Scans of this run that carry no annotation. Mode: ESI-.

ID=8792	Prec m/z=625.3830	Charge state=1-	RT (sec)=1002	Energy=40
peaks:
* 381.160 100
* 363.150 33
* 625.383 23
* 365.128 10

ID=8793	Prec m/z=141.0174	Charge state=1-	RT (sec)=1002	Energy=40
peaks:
* 59.014 100
* 80.969 10
* 116.946 10

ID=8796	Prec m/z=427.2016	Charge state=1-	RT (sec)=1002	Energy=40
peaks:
* 182.979 100
* 168.963 59
* 395.179 22
* 302.296 17
* 109.027 16

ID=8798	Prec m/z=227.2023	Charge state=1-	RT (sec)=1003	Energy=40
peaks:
* 227.202 100
* 103.805 6

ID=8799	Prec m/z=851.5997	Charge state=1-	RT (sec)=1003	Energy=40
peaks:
* 607.368 100
* 851.595 57
* 288.007 31
* 683.849 31
* 88.043 29

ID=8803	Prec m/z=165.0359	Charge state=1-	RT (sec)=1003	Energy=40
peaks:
* 145.030 100
* 149.010 61
* 109.024 14
* 149.981 13

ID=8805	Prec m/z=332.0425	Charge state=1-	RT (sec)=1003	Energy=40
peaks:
* 101.141 100
* 332.038 100
* 314.033 97
* 268.109 91
* 131.163 83
* 223.937 76

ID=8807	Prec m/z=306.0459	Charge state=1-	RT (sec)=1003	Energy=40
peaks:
* 288.035 100
* 174.025 91
* 175.021 69
* 131.014 32
* 306.046 24
* 130.017 21
* 244.028 19
* 262.040 15
* 232.174 9
* 148.826 8
* 218.034 7
* 112.858 7
* 243.731 7

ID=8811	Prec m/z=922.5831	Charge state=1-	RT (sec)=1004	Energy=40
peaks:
* 141.017 100
* 302.280 82
* 574.040 22
* 212.970 21

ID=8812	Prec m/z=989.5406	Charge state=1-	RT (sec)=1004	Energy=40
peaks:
* 501.090 100
* 302.289 47
* 745.779 27
* 208.035 21

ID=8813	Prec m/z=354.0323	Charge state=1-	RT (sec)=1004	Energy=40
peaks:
* 326.241 100
* 75.086 79
* 51.001 69

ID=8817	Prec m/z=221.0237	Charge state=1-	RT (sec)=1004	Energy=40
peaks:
* 221.024 100
* 89.003 10
* 87.007 4
* 177.016 3
* 203.013 2
* 173.939 1
* 107.013 1

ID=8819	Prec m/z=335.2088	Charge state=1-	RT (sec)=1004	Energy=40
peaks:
* 304.184 100
* 101.139 27
* 83.876 25
* 141.977 24
* 53.057 23
* 136.973 21
* 150.896 20

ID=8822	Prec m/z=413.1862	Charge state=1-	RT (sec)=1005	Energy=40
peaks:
* 168.964 100
* 154.948 29
* 385.218 13
* 413.185 13
* 116.845 12
* 183.043 11
* 160.905 10
* 79.019 10

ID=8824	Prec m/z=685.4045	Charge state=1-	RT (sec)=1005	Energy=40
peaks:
* 381.160 100
* 625.379 91
* 363.150 39
* 423.110 20
* 126.132 18

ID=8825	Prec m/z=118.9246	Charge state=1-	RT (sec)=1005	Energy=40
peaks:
* 118.925 100
* 101.924 3
* 51.263 2
* 73.876 2

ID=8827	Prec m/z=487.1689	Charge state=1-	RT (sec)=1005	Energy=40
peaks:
* 302.296 100
* 487.167 80
* 82.404 27
* 91.200 26
* 109.612 26
* 155.945 25
* 207.614 25
* 79.504 24
* 54.479 23
* 55.210 23
* 57.638 23
* 65.275 23

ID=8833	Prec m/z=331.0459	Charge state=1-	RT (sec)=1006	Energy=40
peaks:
* 331.046 100
* 313.036 54
* 105.537 32
* 226.670 31
* 115.640 30
* 225.817 29
* 131.336 28
* 184.649 27
* 69.394 25
* 54.881 24

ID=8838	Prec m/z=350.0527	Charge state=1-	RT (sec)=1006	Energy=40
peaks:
* 218.032 100
* 219.028 65
* 332.041 65
* 149.119 48
* 164.834 45
* 94.966 44
* 113.112 41
* 57.077 38

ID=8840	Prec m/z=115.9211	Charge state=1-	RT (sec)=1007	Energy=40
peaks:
* 115.921 100
* 99.926 38

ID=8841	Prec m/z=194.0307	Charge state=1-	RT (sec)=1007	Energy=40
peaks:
* 130.018 100
* 131.014 84
* 176.022 50
* 53.995 41

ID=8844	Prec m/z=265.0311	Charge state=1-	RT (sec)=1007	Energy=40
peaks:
* 133.009 100
* 131.014 33
* 265.034 29
* 221.024 26
* 247.021 10
* 245.024 6
* 59.014 5

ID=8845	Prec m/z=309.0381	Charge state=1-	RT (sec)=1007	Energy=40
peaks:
* 177.017 100
* 133.009 90
* 175.020 77
* 291.027 75
* 197.914 67
* 68.937 50
* 62.909 49

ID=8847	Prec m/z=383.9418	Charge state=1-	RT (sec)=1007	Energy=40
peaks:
* 59.014 100
* 235.975 46
* 167.839 25
* 92.173 24
* 84.330 20
* 109.802 20
* 57.092 19
* 69.256 19

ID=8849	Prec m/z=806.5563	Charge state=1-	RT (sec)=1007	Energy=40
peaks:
* 255.234 100
* 78.959 96
* 789.591 77
* 169.023 75
* 189.786 70
* 429.948 65
* 217.826 61
* 439.166 59
* 68.963 55

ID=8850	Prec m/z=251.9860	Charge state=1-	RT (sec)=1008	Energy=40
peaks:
* 191.965 100
* 149.854 74
* 243.892 71

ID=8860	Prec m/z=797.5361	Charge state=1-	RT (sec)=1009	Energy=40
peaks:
* 797.531 100
* 303.233 99
* 62.015 53
* 78.960 51
* 68.908 44

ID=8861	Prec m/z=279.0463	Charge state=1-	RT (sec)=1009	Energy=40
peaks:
* 133.009 100
* 279.047 19
* 273.308 19
* 243.779 18
* 169.816 16

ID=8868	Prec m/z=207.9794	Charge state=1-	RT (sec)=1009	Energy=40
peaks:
* 59.014 100
* 78.721 9
* 53.848 8
* 98.498 8
* 83.633 8
* 53.720 8
* 50.742 7
* 54.368 7

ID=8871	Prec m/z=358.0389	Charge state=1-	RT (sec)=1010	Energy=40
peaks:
* 358.040 100
* 314.031 68
* 261.973 24
* 114.177 23
* 119.750 22
* 79.230 22
* 143.209 21
* 139.698 21
* 60.169 19

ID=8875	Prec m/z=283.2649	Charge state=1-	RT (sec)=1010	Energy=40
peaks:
* 283.265 100
* 283.190 2
* 283.302 1

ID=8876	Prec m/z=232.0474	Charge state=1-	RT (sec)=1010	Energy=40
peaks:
* 232.047 100
* 59.014 6
* 143.926 5
* 87.007 4
* 86.010 3
* 101.023 3
* 172.028 2

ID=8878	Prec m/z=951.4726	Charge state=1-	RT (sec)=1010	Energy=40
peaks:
* 78.959 100
* 951.469 58
* 302.282 41
* 283.263 33
* 889.338 33
* 791.469 33
* 164.116 26
* 76.936 25
* 105.075 23

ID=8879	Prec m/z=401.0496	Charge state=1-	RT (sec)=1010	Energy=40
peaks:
* 383.038 100
* 289.702 36
* 62.189 34
* 262.555 33
* 175.955 33
* 114.626 32
* 87.398 31
* 57.486 30
* 71.872 30

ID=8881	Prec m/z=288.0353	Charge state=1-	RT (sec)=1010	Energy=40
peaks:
* 288.036 100
* 244.028 5
* 91.012 3
* 67.175 3
* 150.715 3
* 63.308 3

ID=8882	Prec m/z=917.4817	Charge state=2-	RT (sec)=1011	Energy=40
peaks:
* 917.482 100
* 290.089 24
* 1544.860 18
* 1545.845 13
* 126.057 6
* 302.286 6
* 581.185 4
* 734.094 4
* 577.828 4

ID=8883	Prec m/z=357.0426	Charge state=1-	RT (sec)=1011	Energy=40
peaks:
* 357.044 100
* 313.036 31
* 172.956 22
* 145.427 22
* 62.691 20
* 78.767 18
* 94.243 17

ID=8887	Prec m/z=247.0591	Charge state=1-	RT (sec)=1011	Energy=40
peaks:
* 247.061 100
* 115.021 76
* 167.029 26
* 55.052 19

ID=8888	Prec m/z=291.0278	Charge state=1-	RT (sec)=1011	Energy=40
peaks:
* 291.029 100
* 145.029 64
* 131.014 37
* 284.675 19
* 112.713 15

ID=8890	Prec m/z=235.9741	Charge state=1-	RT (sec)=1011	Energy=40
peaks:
* 59.014 100
* 191.985 8
* 235.975 5

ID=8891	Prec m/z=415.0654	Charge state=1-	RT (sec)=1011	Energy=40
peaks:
* 406.700 100
* 53.867 98

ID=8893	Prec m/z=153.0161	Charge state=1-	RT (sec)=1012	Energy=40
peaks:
* 133.010 100
* 153.016 23
* 66.879 4
* 102.866 4
* 121.733 4
* 85.557 4

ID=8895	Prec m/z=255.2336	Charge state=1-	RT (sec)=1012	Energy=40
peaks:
* 255.234 100
* 255.201 2
* 255.302 1
* 254.993 1

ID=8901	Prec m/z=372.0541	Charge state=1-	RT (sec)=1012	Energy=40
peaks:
* 372.053 100
* 302.280 47
* 232.851 26
* 97.130 25
* 107.902 24
* 151.895 23
* 65.914 23
* 66.955 22
* 93.075 21

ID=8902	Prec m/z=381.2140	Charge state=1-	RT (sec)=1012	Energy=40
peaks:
* 59.014 100
* 204.946 77
* 359.762 75
* 304.800 68
* 109.876 67
* 120.121 65
* 115.008 58

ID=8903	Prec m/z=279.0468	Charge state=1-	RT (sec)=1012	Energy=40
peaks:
* 133.010 100
* 279.046 23
* 131.014 23
* 147.025 22
* 235.039 15
* 63.071 13
* 169.188 12

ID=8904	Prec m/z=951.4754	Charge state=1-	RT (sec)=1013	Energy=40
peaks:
* 302.306 100
* 302.263 43
* 78.960 32
* 283.266 29
* 370.708 27
* 108.961 27
* 81.998 24
* 77.102 22

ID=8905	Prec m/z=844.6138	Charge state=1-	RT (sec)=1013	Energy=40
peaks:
* 770.564 100
* 281.250 98
* 101.138 80
* 172.954 75
* 707.316 75
* 433.413 69
* 617.816 69
* 149.131 64

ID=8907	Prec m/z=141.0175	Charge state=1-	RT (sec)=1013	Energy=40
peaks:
* 59.014 100

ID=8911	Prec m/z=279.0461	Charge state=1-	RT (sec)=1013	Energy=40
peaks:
* 133.010 100
* 279.049 24
* 235.041 21
* 147.025 17
* 131.014 17
* 177.229 15
* 229.268 13
* 212.897 13
* 138.977 13
* 111.070 11

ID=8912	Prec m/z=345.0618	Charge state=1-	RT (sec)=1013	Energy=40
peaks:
* 345.062 100
* 179.206 41
* 284.320 41
* 290.878 39
* 73.919 35
* 70.052 35

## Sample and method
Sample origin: Mus musculus
Mass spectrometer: Thermo Q Exactive HF hybrid Orbitrap
Strain: C57 (wild-type control for Shank3b)
Genotype: wild type
Material: anterior cingulate cortex
Sample: sample source: Anterior Cingulate Cortex; treatment: WT; chromatography: Reversed phase; Thermo Hypersil GOLD aQ (100 x 2.1mm,1.9um)
Title: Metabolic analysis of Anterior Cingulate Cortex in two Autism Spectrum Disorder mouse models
